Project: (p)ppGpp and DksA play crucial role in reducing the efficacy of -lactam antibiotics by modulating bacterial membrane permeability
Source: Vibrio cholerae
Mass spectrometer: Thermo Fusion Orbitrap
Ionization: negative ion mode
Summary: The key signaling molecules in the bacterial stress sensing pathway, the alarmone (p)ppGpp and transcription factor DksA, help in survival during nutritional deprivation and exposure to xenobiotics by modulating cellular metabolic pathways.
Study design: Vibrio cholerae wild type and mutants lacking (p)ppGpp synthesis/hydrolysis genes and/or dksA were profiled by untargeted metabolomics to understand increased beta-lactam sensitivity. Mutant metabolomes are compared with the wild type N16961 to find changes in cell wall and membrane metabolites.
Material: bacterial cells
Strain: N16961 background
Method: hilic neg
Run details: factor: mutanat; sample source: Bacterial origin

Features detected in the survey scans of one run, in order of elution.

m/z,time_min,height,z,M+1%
288.8927,2.98,3.5e4,-,-
195.0510,2.98,3.1e4,-,-
246.0984,2.98,2.9e4,-,-
340.0723,2.98,2.6e4,-,-
251.0442,2.98,2.4e4,-,-
160.9857,2.98,2.3e4,-,-
191.0561,2.98,2.3e4,-,-
216.9078,2.98,2.0e4,-,-
290.9973,2.98,1.9e4,-,-
362.9327,2.98,1.8e4,-,-
467.2441,2.98,1.6e4,-,-
364.9298,2.98,1.6e4,-,-
135.0450,2.98,1.5e4,-,-
198.9861,2.98,1.5e4,-,-
290.8900,2.98,1.5e4,-,-
153.0668,2.98,1.4e4,-,-
175.0611,2.98,1.3e4,-,-
252.0185,2.98,1.3e4,-,-
284.1617,2.98,1.3e4,-,-
126.0171,2.98,1.1e4,-,-
255.0889,2.98,1.1e4,-,-
216.9581,2.98,9.1e3,-,-
160.9113,2.98,8.1e3,-,-
96.9696,3.01,5.6e4,-,-
311.1688,3.01,5.4e4,1,24
216.0990,3.01,4.8e4,-,-
187.0193,3.01,4.0e4,-,-
332.6970,3.01,3.6e4,-,-
135.9208,3.01,3.1e4,-,-
205.1598,3.01,3.0e4,-,-
172.0614,3.01,3.0e4,-,-
297.1531,3.01,2.5e4,-,-
242.9855,3.01,2.1e4,-,-
98.9667,3.01,2.0e4,-,-
269.2488,3.01,1.8e4,-,-
362.8254,3.01,1.8e4,-,-
316.7231,3.01,1.7e4,-,-
191.1077,3.01,1.7e4,-,-
336.6915,3.01,1.5e4,-,-
364.8225,3.01,1.5e4,-,-
